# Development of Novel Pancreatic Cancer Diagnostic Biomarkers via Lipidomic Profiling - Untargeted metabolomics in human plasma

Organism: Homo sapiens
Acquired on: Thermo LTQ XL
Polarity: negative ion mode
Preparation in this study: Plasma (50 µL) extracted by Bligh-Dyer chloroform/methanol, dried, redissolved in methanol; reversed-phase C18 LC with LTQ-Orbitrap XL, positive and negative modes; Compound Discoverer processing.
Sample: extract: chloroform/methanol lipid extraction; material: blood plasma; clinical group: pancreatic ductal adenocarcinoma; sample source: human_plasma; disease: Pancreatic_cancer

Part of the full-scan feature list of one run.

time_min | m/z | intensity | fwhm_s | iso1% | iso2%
2.68 | 242.942 | 9.1e4 | 56 | - | -
2.68 | 240.928 | 5.1e4 | 31 | - | -
2.74 | 174.955 | 1.8e5 | 76 | - | -
2.74 | 233.154 | 1.0e5 | 7 | - | -
2.75 | 238.931 | 1.6e5 | 50 | - | -
2.75 | 306.918 | 8.4e4 | 48 | - | -
2.75 | 154.974 | 6.5e4 | 53 | - | -
2.76 | 112.985 | 1.2e6 | 91 | - | -
2.82 | 157.011 | 3.9e4 | 7 | - | -
2.95 | 311.167 | 1.2e5 | 14 | - | -
2.96 | 239.066 | 6.7e4 | 4 | - | -
3.12 | 459.282 | 3.4e5 | 7 | 22 | -
3.12 | 449.253 | 1.5e5 | 7 | - | -
3.15 | 391.295 | 4.2e6 | 7 | 26 | 3
3.15 | 427.271 | 6.3e5 | 6 | 23 | 28
3.18 | 395.197 | 9.9e4 | 6 | - | -
3.18 | 437.289 | 9.6e4 | 4 | - | -
3.19 | 405.226 | 7.8e4 | 5 | - | -
3.23 | 295.227 | 8.9e4 | 5 | - | -
3.26 | 293.178 | 8.4e4 | 6 | - | -
3.27 | 250.144 | 8.6e5 | 5 | 14 | -
3.27 | 325.183 | 1.6e5 | 11 | - | -
3.27 | 238.931 | 1.3e5 | 32 | - | -
3.27 | 306.918 | 7.6e4 | 29 | - | -
3.27 | 104.954 | 7.6e4 | 21 | - | -
3.27 | 170.944 | 6.8e4 | 24 | - | -
3.27 | 242.943 | 6.1e4 | 22 | - | -
3.27 | 154.974 | 5.2e4 | 22 | - | -
3.28 | 180.972 | 2.9e5 | 88 | - | -
3.28 | 248.959 | 2.9e5 | 75 | - | -
3.31 | 343.226 | 8.4e4 | 13 | - | -
3.34 | 317.211 | 5.6e4 | 3 | - | -
3.36 | 316.946 | 1.4e5 | 37 | - | -
3.36 | 91.004 | 5.2e4 | 27 | - | -
3.37 | 323.170 | 2.4e5 | 5 | - | -
3.37 | 313.141 | 1.4e5 | 5 | - | -
3.37 | 364.259 | 1.1e5 | 5 | - | -
3.37 | 277.165 | 5.8e4 | 3 | - | -
3.40 | 339.198 | 1.5e5 | 10 | - | -
3.44 | 80.965 | 7.4e4 | 6 | - | -
3.45 | 321.209 | 3.4e5 | 6 | 16 | -
3.45 | 389.196 | 6.2e4 | 6 | - | -
3.50 | 485.280 | 4.5e4 | 16 | - | -
3.57 | 512.297 | 1.5e5 | 6 | - | -
3.58 | 586.312 | 8.4e4 | 5 | - | -
3.60 | 562.313 | 4.1e4 | 3 | - | -
3.62 | 319.227 | 2.9e5 | 5 | 22 | -
3.62 | 387.213 | 5.2e4 | 3 | - | -
3.65 | 335.225 | 4.8e4 | 3 | - | -
3.69 | 473.280 | 1.8e5 | 5 | 27 | -
3.70 | 538.313 | 3.7e5 | 5 | 24 | -
3.70 | 378.240 | 7.4e4 | 5 | - | -
3.78 | 364.259 | 2.9e5 | 5 | 21 | -
3.79 | 417.227 | 5.5e4 | 3 | - | -
3.81 | 349.240 | 8.1e5 | 5 | 18 | -
3.82 | 80.965 | 1.2e5 | 4 | - | -
3.82 | 612.328 | 9.3e4 | 5 | - | -
3.84 | 588.327 | 2.7e5 | 5 | 30 | -
3.84 | 524.275 | 2.4e5 | 5 | 27 | -
3.84 | 526.313 | 5.2e4 | 3 | - | -
3.86 | 500.275 | 2.4e5 | 4 | 26 | -
3.86 | 91.004 | 4.5e4 | 17 | - | -
3.87 | 295.226 | 5.0e4 | 3 | - | -
3.88 | 564.328 | 1.1e6 | 4 | 29 | 5
3.88 | 632.315 | 6.7e4 | 4 | - | -
3.88 | 554.299 | 6.2e4 | 4 | - | -
3.89 | 476.276 | 3.5e5 | 4 | 26 | -
3.92 | 157.011 | 4.9e4 | 34 | - | -
3.94 | 346.176 | 4.6e4 | 3 | - | -
3.97 | 379.232 | 9.0e4 | 4 | - | -
4.00 | 316.946 | 6.3e4 | 7 | - | -
4.00 | 102.957 | 5.2e4 | 8 | - | -
4.02 | 590.344 | 6.4e4 | 3 | - | -
4.04 | 566.344 | 6.9e4 | 5 | - | -
4.05 | 271.227 | 4.5e4 | 4 | - | -
4.07 | 530.299 | 1.0e5 | 8 | 29 | -
4.07 | 115.176 | 2.3e4 | 4 | - | -
4.07 | 250.144 | 2.2e4 | 4 | - | -
4.08 | 540.328 | 3.6e6 | 6 | 27 | 5
4.08 | 480.307 | 5.6e4 | 6 | - | -
4.09 | 154.974 | 4.1e4 | 8 | - | -
4.10 | 452.276 | 3.6e5 | 5 | 21 | -
4.11 | 532.296 | 3.3e4 | 5 | - | -
4.12 | 608.315 | 8.2e4 | 14 | - | -
4.12 | 218.971 | 3.3e4 | 9 | - | -
4.13 | 383.247 | 3.1e4 | 4 | - | -
4.17 | 566.343 | 8.9e5 | 5 | 29 | 5
4.17 | 297.242 | 9.1e4 | 5 | - | -
4.17 | 556.315 | 4.6e4 | 3 | - | -
4.17 | 157.011 | 3.9e4 | 5 | - | -
4.19 | 478.292 | 1.2e5 | 5 | - | -
4.19 | 634.331 | 6.0e4 | 5 | - | -
4.22 | 301.216 | 2.5e5 | 4 | 24 | -
4.22 | 369.203 | 4.6e4 | 3 | - | -
4.23 | 339.214 | 1.4e5 | 5 | - | -
4.24 | 271.227 | 8.2e5 | 4 | 16 | -
4.24 | 451.324 | 3.7e4 | 5 | - | -
4.25 | 112.985 | 1.2e6 | 20 | - | -
4.25 | 277.216 | 1.7e5 | 5 | - | -
4.26 | 180.972 | 3.3e5 | 13 | - | -
4.27 | 465.339 | 1.6e5 | 7 | - | -
4.28 | 436.281 | 1.6e5 | 4 | - | -
4.28 | 524.334 | 1.0e5 | 4 | - | -
4.28 | 102.957 | 7.7e4 | 15 | - | -
4.28 | 409.271 | 5.0e4 | 3 | - | -
4.29 | 419.300 | 1.0e5 | 5 | - | -
4.31 | 238.931 | 4.3e4 | 5 | - | -
4.32 | 554.344 | 6.2e4 | 7 | - | -
4.34 | 297.242 | 6.8e4 | 4 | - | -
4.34 | 360.266 | 4.8e4 | 3 | - | -
4.35 | 384.934 | 8.2e4 | 9 | - | -
4.35 | 174.956 | 3.6e4 | 5 | - | -
4.36 | 248.959 | 3.9e5 | 12 | - | -
4.36 | 316.947 | 2.1e5 | 10 | - | -
4.36 | 462.297 | 5.0e4 | 3 | - | -
4.37 | 479.355 | 2.0e5 | 5 | 31 | -
4.37 | 253.216 | 6.8e4 | 3 | - | -
4.37 | 526.349 | 6.6e4 | 4 | - | -
4.40 | 327.232 | 1.5e6 | 4 | 25 | -
4.40 | 395.219 | 2.2e5 | 4 | - | -
4.40 | 745.607 | 1.2e5 | 9 | 45 | -
4.40 | 363.208 | 9.1e4 | 2 | - | -
4.40 | 283.242 | 8.7e4 | 2 | - | -
4.40 | 509.328 | 7.1e4 | 2 | - | -
4.41 | 735.577 | 7.2e4 | 6 | - | -
4.48 | 303.232 | 5.3e5 | 5 | 22 | -
4.48 | 533.290 | 7.2e4 | 2 | - | -
4.49 | 465.302 | 1.7e6 | 5 | 30 | 5
4.49 | 349.261 | 2.0e5 | 3 | - | -
4.50 | 493.370 | 1.9e5 | 5 | - | -
4.50 | 359.290 | 1.7e5 | 3 | - | -
4.50 | 669.576 | 1.1e5 | 10 | - | -
4.51 | 396.216 | 1.1e5 | 4 | - | -
4.52 | 299.258 | 1.9e5 | 3 | - | -
4.53 | 279.232 | 8.2e5 | 4 | 20 | -
4.54 | 568.359 | 8.6e5 | 6 | 29 | -
4.54 | 480.307 | 5.5e5 | 4 | 24 | -
4.54 | 363.208 | 2.2e5 | 4 | - | -
4.54 | 389.207 | 1.6e5 | 3 | - | -
4.54 | 325.237 | 9.9e4 | 2 | - | -
4.55 | 329.247 | 2.9e5 | 3 | 23 | -
4.63 | 479.317 | 1.1e5 | 7 | 33 | -
4.63 | 157.011 | 3.8e4 | 6 | - | -
4.63 | 507.385 | 3.7e4 | 6 | - | -
4.73 | 299.258 | 2.6e5 | 5 | - | -
4.73 | 327.289 | 9.9e4 | 5 | - | -
4.74 | 316.947 | 2.1e5 | 15 | - | -
4.74 | 464.313 | 1.1e5 | 4 | - | -
4.74 | 574.420 | 6.6e4 | 3 | - | -
4.75 | 297.242 | 1.5e5 | 5 | - | -
4.75 | 580.337 | 8.3e4 | 3 | - | -
4.76 | 248.959 | 4.1e5 | 15 | - | -
4.76 | 493.334 | 3.3e5 | 7 | 28 | -
4.76 | 447.331 | 2.9e5 | 4 | 24 | -
4.76 | 507.349 | 9.8e4 | 7 | - | -
4.76 | 365.207 | 8.2e4 | 4 | - | -
4.76 | 521.402 | 5.7e4 | 6 | - | -
4.77 | 255.232 | 2.3e5 | 3 | - | -
4.77 | 339.208 | 8.3e4 | 2 | - | -
4.77 | 384.934 | 7.2e4 | 14 | - | -
4.80 | 325.273 | 6.4e4 | 3 | - | -
4.81 | 180.972 | 3.7e5 | 14 | - | -
4.82 | 112.985 | 1.5e6 | 14 | - | -
4.82 | 473.346 | 9.0e4 | 3 | - | -
4.82 | 403.305 | 5.8e4 | 5 | - | -
4.82 | 139.007 | 5.4e4 | 10 | - | -
4.83 | 331.263 | 1.7e5 | 4 | - | -
4.84 | 281.247 | 1.3e6 | 4 | 20 | -
4.84 | 327.253 | 2.0e5 | 4 | - | -
4.84 | 365.224 | 1.3e5 | 4 | - | -
4.85 | 563.501 | 5.5e4 | 3 | - | -
4.85 | 349.234 | 4.9e4 | 5 | - | -
4.86 | 297.242 | 1.4e5 | 4 | - | -
4.86 | 391.223 | 6.7e4 | 6 | - | -
4.87 | 344.279 | 1.5e5 | 5 | - | -
4.89 | 334.250 | 8.5e4 | 3 | - | -
4.89 | 393.276 | 6.2e4 | 3 | - | -
4.92 | 102.957 | 7.3e4 | 5 | - | -
4.92 | 293.174 | 5.0e4 | 7 | - | -
4.92 | 238.931 | 3.0e4 | 3 | - | -
4.98 | 377.292 | 1.8e5 | 4 | - | -
4.98 | 387.320 | 1.5e5 | 5 | - | -
4.98 | 379.289 | 6.1e4 | 4 | - | -
5.00 | 299.233 | 6.4e4 | 3 | - | -
5.00 | 610.346 | 4.1e4 | 2 | - | -
5.01 | 346.175 | 1.5e6 | 6 | 19 | -
5.01 | 564.341 | 9.9e5 | 6 | 37 | 7
5.01 | 857.513 | 1.0e5 | 6 | 50 | -
5.04 | 833.514 | 1.2e5 | 7 | 44 | -
5.05 | 465.302 | 3.0e4 | 6 | - | -
5.07 | 883.530 | 4.1e4 | 5 | - | -
5.08 | 212.978 | 1.6e5 | 8 | - | -
5.08 | 168.989 | 1.4e5 | 77 | - | -
5.08 | 859.529 | 4.4e4 | 6 | - | -
5.09 | 409.309 | 8.5e4 | 4 | - | -
5.09 | 157.011 | 5.3e4 | 12 | - | -
5.09 | 102.957 | 4.6e4 | 6 | - | -
5.14 | 129.055 | 1.3e4 | 7 | - | -
5.16 | 658.476 | 4.5e4 | 5 | - | -
5.19 | 430.352 | 5.2e4 | 4 | - | -
